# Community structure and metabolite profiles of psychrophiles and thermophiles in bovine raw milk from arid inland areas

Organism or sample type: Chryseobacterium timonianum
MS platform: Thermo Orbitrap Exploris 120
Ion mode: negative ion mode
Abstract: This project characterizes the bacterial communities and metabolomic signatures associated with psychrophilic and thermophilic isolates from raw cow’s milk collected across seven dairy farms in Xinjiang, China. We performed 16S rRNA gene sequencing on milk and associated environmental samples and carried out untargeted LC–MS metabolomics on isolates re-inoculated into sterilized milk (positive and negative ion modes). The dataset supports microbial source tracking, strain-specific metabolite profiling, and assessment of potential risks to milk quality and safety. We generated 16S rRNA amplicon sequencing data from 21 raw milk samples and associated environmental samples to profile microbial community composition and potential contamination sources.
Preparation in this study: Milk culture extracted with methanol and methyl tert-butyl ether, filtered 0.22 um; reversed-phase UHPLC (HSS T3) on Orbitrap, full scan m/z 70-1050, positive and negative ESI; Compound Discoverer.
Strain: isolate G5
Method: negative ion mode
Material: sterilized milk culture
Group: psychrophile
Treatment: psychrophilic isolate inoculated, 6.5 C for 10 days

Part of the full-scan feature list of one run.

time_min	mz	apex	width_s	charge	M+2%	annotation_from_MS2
1.21	112.9860	2.1e5	2	-	-
1.30	116.9287	1.3e6	6	-	-
1.37	116.9287	1.3e6	4	-	-
1.40	116.9287	1.4e6	3	-	-
1.45	116.9287	1.3e6	1	-	-
1.47	116.9287	1.3e6	2	-	-
1.54	194.9060	4.8e6	127	-	-
1.66	116.9287	1.3e6	3	-	-
1.70	116.9287	1.2e6	2	-	-
1.71	196.9036	2.6e5	123	-	-
1.74	195.9059	8.1e5	124	-	-
1.74	173.0457	2.4e6	196	1	-	C7H9O5-
1.74	192.9117	2.7e5	116	-	-
1.75	198.0328	8.5e5	5	1	34	C9H9ClNO2-
1.75	208.9348	1.9e5	60	-	-
1.77	191.0564	3.5e5	83	-	-	C7H11O6-
1.77	347.0109	1.9e5	39	-	-
1.89	116.9287	1.2e6	2	1	-
2.06	116.9287	1.1e6	3	-	-
2.09	116.9287	1.1e6	16	-	-
2.32	116.9287	9.5e5	3	-	-
2.48	116.9287	9.1e5	2	-	-
2.53	116.9287	9.0e5	3	-	-
2.56	116.9287	9.0e5	6	-	-
2.71	116.9287	8.5e5	2	-	-
2.74	116.9287	8.2e5	2	-	-
3.01	116.9287	7.6e5	3	-	-
3.16	116.9287	7.1e5	3	-	-
3.19	116.9287	6.9e5	4	-	-
3.20	174.9562	4.9e5	179	-	-	CH3O8S-
3.37	116.9287	7.1e5	7	-	-
3.46	116.9287	7.5e5	5	-	-
3.52	116.9287	7.5e5	3	-	-
3.61	116.9287	8.4e5	1	-	-
3.66	116.9287	8.3e5	3	-	-
3.70	116.9287	8.6e5	2	-	-
3.80	355.0826	3.1e5	2	1	3
3.84	116.9287	1.0e6	8	-	-
3.87	116.9287	1.0e6	4	-	-
3.92	116.9287	1.1e6	1	-	-
3.97	116.9287	1.1e6	3	-	-
3.98	355.2240	5.1e5	3	1	2
3.99	116.9287	1.2e6	2	-	-
4.06	116.9287	1.3e6	3	-	-
4.06	259.9551	4.3e5	2	1	20
4.08	193.0509	2.7e5	3	1	-
4.11	116.9287	1.3e6	3	-	-
4.14	116.9287	1.4e6	2	-	-
4.16	116.9287	1.4e6	2	-	-
4.22	116.9287	1.6e6	4	-	-
4.23	242.1764	4.6e5	2	1	-
4.23	239.1291	2.8e5	2	1	-	C13H19O4-
4.23	751.3557	2.0e5	2	1	11
4.24	116.9287	1.7e6	5	-	-
4.29	339.2290	1.9e5	2	1	-
4.33	116.9287	1.4e6	2	-	-
4.35	329.2338	3.2e5	3	1	3
4.39	303.1453	3.7e5	2	1	-
4.39	323.0215	3.3e5	26	1	-
4.39	185.0821	2.3e5	2	1	-
4.39	386.9699	2.2e5	26	-	-
4.40	285.2074	1.9e6	2	1	2
4.40	116.9287	1.2e6	2	-	-
4.48	116.9287	1.4e6	4	-	-
4.48	333.0503	5.0e5	27	1	-
4.48	287.0447	4.4e5	27	-	-
4.52	489.1770	4.2e5	2	1	6
4.52	251.0961	3.4e5	2	1	6
4.54	116.9287	1.5e6	4	-	-
4.55	138.0198	1.9e5	4	1	-
4.56	116.9287	1.5e6	1	-	-
4.60	117.9288	1.9e5	5	-	-
4.61	116.9287	1.7e6	3	-	-
4.61	283.1918	3.1e5	2	1	-
4.63	116.9287	1.8e6	3	1	-
4.63	117.9288	2.2e5	3	-	-
4.69	117.9288	2.4e5	3	-	-
4.71	134.8948	4.1e5	16	-	-
4.71	116.9287	2.2e6	3	-	-
4.72	725.3323	2.4e5	3	1	37
4.72	735.3608	1.2e6	3	1	11
4.72	236.1055	5.0e5	2	1	-
4.72	329.1527	3.9e5	2	1	35
4.72	221.1547	3.1e5	2	1	-
4.73	293.1761	6.5e6	2	1	2
4.73	393.1012	7.0e5	2	1	7
4.73	308.9927	4.7e5	23	-	-
4.73	356.1715	2.9e5	2	1	-
4.73	117.9288	2.4e5	1	-	-
4.73	255.0728	1.6e6	28	-	-
4.82	117.9288	2.3e5	1	-	-
4.82	116.9287	2.0e6	2	-	-
4.84	116.9287	2.2e6	1	-	-
4.84	285.2074	3.7e5	4	1	3	C16H29O4-
4.86	116.9287	2.1e6	1	-	-
4.88	283.0683	2.1e5	2	1	9
4.88	116.9287	2.0e6	3	1	-
4.90	117.9288	2.5e5	4	-	-
4.91	313.2388	2.3e5	3	1	-	C18H33O4-
4.92	412.9667	6.3e5	3	1	-
4.92	368.9768	3.5e5	2	1	-
4.93	117.9288	2.4e5	2	-	-
4.94	116.9287	2.1e6	2	1	-
4.96	357.0406	2.4e5	3	1	5
4.97	116.9287	2.1e6	1	-	-
5.04	116.9287	2.1e6	4	-	-
5.07	282.2078	2.6e5	2	1	-
5.08	117.9288	2.6e5	12	-	-
5.09	285.1169	2.9e5	2	1	5
5.09	277.1448	2.0e5	3	1	-
5.10	116.9287	2.2e6	4	-	-
5.13	134.8948	5.4e5	25	-	-
5.13	549.0835	1.9e5	2	1	7	C31H17O10-
5.15	134.8948	5.2e5	1	-	-
5.16	116.9287	2.2e6	3	-	-
5.16	239.1291	9.1e5	3	1	1	C13H19O4-
5.16	195.1391	2.0e5	3	1	-
5.18	116.9287	2.2e6	2	-	-
5.19	285.2074	5.2e5	3	1	3
5.19	117.9288	2.7e5	3	-	-
5.20	116.9287	2.2e6	2	-	-
5.24	305.0822	6.6e5	3	1	3
5.29	116.9287	2.3e6	5	-	-
5.32	134.8948	6.8e5	11	-	-
5.33	294.8314	2.7e5	6	1	10
5.34	265.1481	1.0e7	2	1	4
5.34	297.1531	2.5e6	3	1	4
5.34	667.2873	5.7e5	2	1	30
5.34	216.8539	4.8e5	7	-	-
5.34	365.0732	3.7e5	2	1	-
5.34	338.1976	3.5e5	2	1	-
5.34	625.2399	3.4e5	2	1	24
5.34	316.8905	2.9e5	58	-	-
5.34	745.2644	1.9e5	2	1	31
5.36	221.1216	6.8e5	2	1	5
5.36	206.1551	2.9e5	3	1	-
5.36	117.9288	2.8e5	20	-	-
5.37	116.9287	2.4e6	8	-	-
5.41	311.1292	2.2e5	2	1	-	C19H19O4-
5.48	239.0599	3.2e6	3	-	-
5.48	116.9287	2.3e6	4	-	-
5.48	223.0285	1.3e6	3	-	-
5.48	240.0592	4.1e5	3	1	7
5.48	241.0567	3.6e5	2	-	-
5.49	269.2125	1.0e6	3	1	2	C16H29O3-
5.51	272.9711	3.7e5	64	-	-
5.53	117.9288	2.4e5	1	-	-
5.53	311.1689	9.5e6	3	1	4
5.53	411.0941	5.2e5	3	1	6
5.53	713.3086	5.1e5	5	1	27
5.55	116.9287	2.1e6	5	-	-
5.57	223.1341	2.2e5	3	1	-	C13H19O3-
5.57	309.1744	6.4e6	2	1	-
5.57	100.9338	9.3e5	20	-	-
5.57	711.3135	5.4e5	2	1	-
5.57	409.0994	1.9e5	2	1	-
5.58	447.0839	3.1e5	3	1	14
5.59	117.9288	2.7e5	6	-	-
5.60	405.0896	2.4e5	37	-	-
5.61	369.1378	4.1e5	3	1	7
5.61	422.0798	3.4e5	24	1	16
5.62	269.2125	8.3e6	3	1	2	C16H29O3-
5.62	116.9287	2.1e6	6	-	-
5.64	397.0577	3.0e5	23	-	-
5.64	395.0608	6.0e5	24	-	-
5.67	117.9288	2.7e5	3	-	-
5.67	579.0335	1.9e5	54	-	-
5.69	353.2003	5.7e6	2	1	4
5.69	755.3394	3.7e5	2	1	32
5.69	117.9288	2.2e5	2	1	-
5.70	511.0963	4.6e5	3	1	-
5.70	528.0868	2.5e5	3	1	-
5.72	325.1846	1.2e7	3	1	4
5.72	425.1096	5.7e5	3	1	4
5.73	727.3237	6.7e5	3	1	30
5.74	393.1044	2.2e5	2	1	-
5.75	293.1794	5.8e6	2	1	5
5.75	695.3183	7.6e5	2	1	28
5.76	397.2266	3.6e6	2	1	3
5.78	421.2267	9.1e5	2	1	4
5.80	117.9288	3.0e5	9	-	-
5.80	171.8317	1.9e5	60	-	-
5.80	267.1968	1.4e7	3	1	2
5.80	420.2506	2.9e6	3	1	4
5.80	116.9287	2.6e6	14	-	-
5.80	374.2449	1.1e6	3	1	4
5.80	437.2407	5.6e5	3	1	-
5.80	410.2219	5.6e5	2	1	31
5.80	367.1220	5.2e5	3	1	-
5.80	575.1094	4.7e5	3	1	-
5.80	642.4497	3.0e5	2	1	-
5.80	592.0993	2.3e5	3	1	-
5.81	492.1811	5.8e5	3	1	8
5.81	455.0277	2.2e5	34	1	-
5.81	441.2528	2.3e6	2	1	4
5.84	860.5358	2.2e5	2	1	21
5.85	485.2823	7.5e6	2	1	5
5.85	887.4215	7.6e5	2	1	34
5.85	585.2086	2.9e5	2	1	11
5.85	341.3061	2.6e5	11	-	-
